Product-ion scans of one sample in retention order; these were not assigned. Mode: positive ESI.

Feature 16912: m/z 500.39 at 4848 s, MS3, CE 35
major (> 10 %) | 441.3579
minor (≤ 10 %) | 162.9366

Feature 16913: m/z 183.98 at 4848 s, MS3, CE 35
major (> 10 %) | 85.9755; 124.9339
minor (≤ 10 %) | 104.2602

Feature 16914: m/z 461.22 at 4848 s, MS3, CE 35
major (> 10 %) | 140.1251; 154.9374; 180.1328; 208.1173; 245.3084; 246.2597; 263.1593; 264.1897; 290.5432; 363.4803; 373.3173; 417.1331; 418.3522
minor (≤ 10 %) | 151.0002; 156.0154; 167.9187; 173.1892; 244.5346; 307.3533; 321.3937; 338.4628; 443.2972

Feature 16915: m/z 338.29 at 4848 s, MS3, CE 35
major (> 10 %) | 104.8054; 109.0493; 111.9972; 115.8282; 121.2386; 122.0883; 123.1055; 124.0624; 132.8543; 135.1623; 136.9205; 138.8962; 146.9935; 150.1075; 151.3361; 152.0290; 162.1503; 164.1642; 166.3248; 174.2844; 174.9394; 176.0034; 177.5257; 178.1324; 190.1816; 192.0901; 210.5569; 244.2720; 245.3496; 246.3089; 250.4353; 262.6443; 263.7116; 264.3708; 284.2739; 320.3072

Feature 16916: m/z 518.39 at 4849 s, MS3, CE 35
major (> 10 %) | 500.4294
minor (≤ 10 %) | 184.0410; 350.4355

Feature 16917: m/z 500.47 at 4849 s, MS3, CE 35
major (> 10 %) | 163.1428; 252.9564; 261.3975; 271.1814; 429.6862; 441.3274

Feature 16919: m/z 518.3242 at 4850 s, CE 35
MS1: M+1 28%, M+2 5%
major (> 10 %) | 184.0065; 500.4602

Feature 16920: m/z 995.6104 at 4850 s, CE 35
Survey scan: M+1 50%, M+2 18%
major (> 10 %) | 511.1912; 563.2818; 643.8914; 673.8323; 717.1157; 751.4862; 873.4431; 878.8792; 892.5869; 933.5145; 934.3484; 976.6277; 977.6338; 978.7534
minor (≤ 10 %) | 664.5939

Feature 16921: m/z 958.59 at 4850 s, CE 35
major (> 10 %) | 427.9462; 478.4034; 479.4495; 480.5032; 481.3757; 611.5229; 613.2381; 678.2676; 682.2455; 716.6973; 726.3519; 741.1617; 742.3106; 747.1144; 795.7252; 829.4977; 837.5195; 849.1944; 861.2020; 893.6437; 940.7849; 941.4000
minor (≤ 10 %) | 338.3745; 339.2577; 460.6696; 496.1812; 544.1827; 566.3580; 572.2678; 589.5743; 605.1691; 650.1541; 769.3781; 860.3280; 868.5967; 873.9659

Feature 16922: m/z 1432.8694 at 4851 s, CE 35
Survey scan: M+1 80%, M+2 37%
major (> 10 %) | 631.4670; 722.3328; 842.3687; 902.7826; 956.2186; 1150.0767; 1374.2605

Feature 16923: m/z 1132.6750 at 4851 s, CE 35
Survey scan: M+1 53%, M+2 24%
major (> 10 %) | 369.2432; 848.8456; 904.7574; 939.4139; 975.7661; 1023.3286; 1090.8556; 1113.9822
minor (≤ 10 %) | 614.5906; 830.4830; 883.2965; 969.1489; 1040.1312; 1077.7190

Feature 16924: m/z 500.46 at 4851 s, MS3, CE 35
major (> 10 %) | 441.3713
minor (≤ 10 %) | 163.0247

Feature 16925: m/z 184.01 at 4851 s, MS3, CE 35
major (> 10 %) | 86.0149; 124.8412

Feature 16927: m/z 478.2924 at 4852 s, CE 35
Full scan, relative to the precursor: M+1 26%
major (> 10 %) | 337.3701; 460.2698
minor (≤ 10 %) | 263.2711; 417.2281

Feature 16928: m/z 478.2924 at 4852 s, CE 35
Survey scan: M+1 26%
major (> 10 %) | 337.3075; 338.3756; 460.2416; 461.3287
minor (≤ 10 %) | 264.2796; 417.2730; 418.2506

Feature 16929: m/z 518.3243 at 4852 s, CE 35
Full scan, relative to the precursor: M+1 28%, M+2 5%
major (> 10 %) | 183.9967; 500.4403

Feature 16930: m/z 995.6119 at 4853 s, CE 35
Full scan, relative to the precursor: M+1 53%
major (> 10 %) | 506.3440; 616.5544; 701.4219; 734.7388; 751.8495; 795.6149; 832.0164; 833.8025; 853.5073; 872.7946; 873.7811; 915.6268; 924.5934; 934.3135; 950.4778; 958.5253; 959.6487; 963.4563; 970.3878; 977.2549
minor (≤ 10 %) | 553.3015; 565.7540; 671.2710; 798.8757; 932.8743; 964.7297; 981.8054

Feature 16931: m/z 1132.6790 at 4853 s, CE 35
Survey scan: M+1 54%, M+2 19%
major (> 10 %) | 473.4309; 493.0036; 524.6095; 569.2145; 580.4991; 594.3906; 601.6174; 731.9803; 748.6980; 796.3942; 899.8306; 907.4619; 944.2950; 949.4827; 954.0161; 973.6677; 1011.3425; 1012.0232; 1016.8466; 1019.6396; 1023.7595; 1046.2290; 1066.6034; 1069.2043; 1085.9467; 1087.6951; 1099.6494; 1100.3940; 1114.0078; 1115.0623; 1115.7537
minor (≤ 10 %) | 470.2554

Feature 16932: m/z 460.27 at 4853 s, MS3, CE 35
major (> 10 %) | 155.0454; 245.3250; 263.2117; 306.3547; 417.2577
minor (≤ 10 %) | 158.9397; 165.1216; 178.9637; 179.9881; 203.0297; 236.9532; 252.9976; 271.4148; 277.3027; 289.3142; 321.1693; 347.7632; 362.2755; 433.6592; 442.4472; 443.2168

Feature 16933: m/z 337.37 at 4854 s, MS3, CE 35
major (> 10 %) | 105.0442; 107.0767; 109.0854; 110.9416; 118.9386; 120.8230; 122.9872; 133.0078; 135.0785; 137.2587; 147.1110; 148.9763; 151.1482; 161.2516; 163.3150; 166.8519; 173.0833; 175.2535; 190.9805; 199.2402; 201.2182; 213.1822; 217.3896; 227.3340; 235.2253; 241.3305; 245.4190; 249.2471; 261.4990; 263.3124; 273.3361; 277.2979; 283.1652; 293.2179; 301.3817; 319.2806

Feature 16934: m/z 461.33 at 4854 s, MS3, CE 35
major (> 10 %) | 155.0296; 173.1064; 193.1981; 245.3625; 246.4679; 263.1879; 264.2682; 306.4774; 307.4226; 417.1403; 418.2619; 443.2509
minor (≤ 10 %) | 140.4150; 148.1851; 150.8582; 155.9774; 165.3763; 167.2905; 172.3699; 173.9521; 175.2585; 178.6323; 180.3305; 193.8354; 198.1261; 218.2719; 278.6461; 289.4007; 290.2548; 292.7486; 320.5023; 322.1546; 333.9340; 335.0920; 349.4678; 444.5447

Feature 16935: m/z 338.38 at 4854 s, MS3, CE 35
major (> 10 %) | 107.1009; 109.0752; 115.2345; 118.9752; 120.0844; 121.0196; 122.0711; 122.9235; 134.1566; 135.0802; 136.0572; 137.1342; 145.0942; 147.0864; 148.4681; 150.0522; 151.1166; 160.6992; 162.2370; 175.9290; 178.1696; 190.0294; 192.1375; 194.1728; 199.9236; 208.2612; 216.0636; 218.2029; 246.2244; 249.1700; 255.9333; 264.2586; 276.2711; 320.4305
minor (≤ 10 %) | 130.1501; 228.0502

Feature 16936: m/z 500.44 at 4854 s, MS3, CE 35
major (> 10 %) | 441.2937
minor (≤ 10 %) | 163.0053

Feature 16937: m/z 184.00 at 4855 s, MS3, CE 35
major (> 10 %) | 85.9308; 124.9896
minor (≤ 10 %) | 166.0660

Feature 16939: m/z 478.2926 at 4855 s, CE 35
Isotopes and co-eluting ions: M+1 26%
major (> 10 %) | 337.3421; 460.2254
minor (≤ 10 %) | 263.2379; 417.1994

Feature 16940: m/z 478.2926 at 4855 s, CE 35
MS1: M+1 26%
major (> 10 %) | 337.2797; 338.3253; 460.2536; 461.2268
minor (≤ 10 %) | 263.1776; 264.2802; 417.1988; 418.2337

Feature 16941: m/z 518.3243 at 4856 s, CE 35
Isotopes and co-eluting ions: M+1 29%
major (> 10 %) | 183.9894; 500.4123; 501.4766

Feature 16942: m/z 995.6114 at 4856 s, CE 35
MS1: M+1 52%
major (> 10 %) | 429.3816; 457.5303; 478.0948; 518.4707; 571.9010; 579.1553; 626.0456; 688.3246; 694.0673; 722.5905; 727.0024; 767.3657; 778.3275; 779.3676; 783.2269; 809.4351; 819.7468; 830.6753; 872.0938; 873.3694; 908.7797; 914.4954; 933.7610; 934.6755; 951.3369; 959.2153; 976.3696; 977.3079
minor (≤ 10 %) | 385.3474; 516.2183; 556.4097; 634.1167; 752.2764; 832.8392; 834.8618

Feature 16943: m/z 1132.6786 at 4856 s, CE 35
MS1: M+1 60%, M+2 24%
major (> 10 %) | 474.1862; 516.2723; 559.8287; 611.5823; 765.6507; 785.0283; 853.8818; 913.8239; 920.1104; 950.6277; 967.5602; 975.8669; 984.7175; 1045.0962; 1058.8142; 1077.0532; 1077.8794; 1101.2266; 1113.3645; 1114.0649; 1114.6748; 1115.9524
minor (≤ 10 %) | 703.3208; 837.3271; 843.1868; 972.2726; 1060.4362; 1067.8977; 1081.6814

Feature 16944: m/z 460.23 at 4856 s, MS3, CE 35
major (> 10 %) | 245.2265; 263.1830; 306.3853; 417.1926; 442.2653
minor (≤ 10 %) | 149.0286; 154.9864; 163.1201; 198.2449; 200.8500; 210.0830; 219.2624; 250.9055; 271.5653; 277.7759; 307.3062; 335.1145; 337.4552; 348.4154; 361.3058; 395.5778; 398.9942; 443.7123

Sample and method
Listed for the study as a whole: food metagenome, blank sample
Acquired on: LTQ-FT (Thermo Fisher Scientific)
Run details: organism: food metagenome; food: Natto
Study: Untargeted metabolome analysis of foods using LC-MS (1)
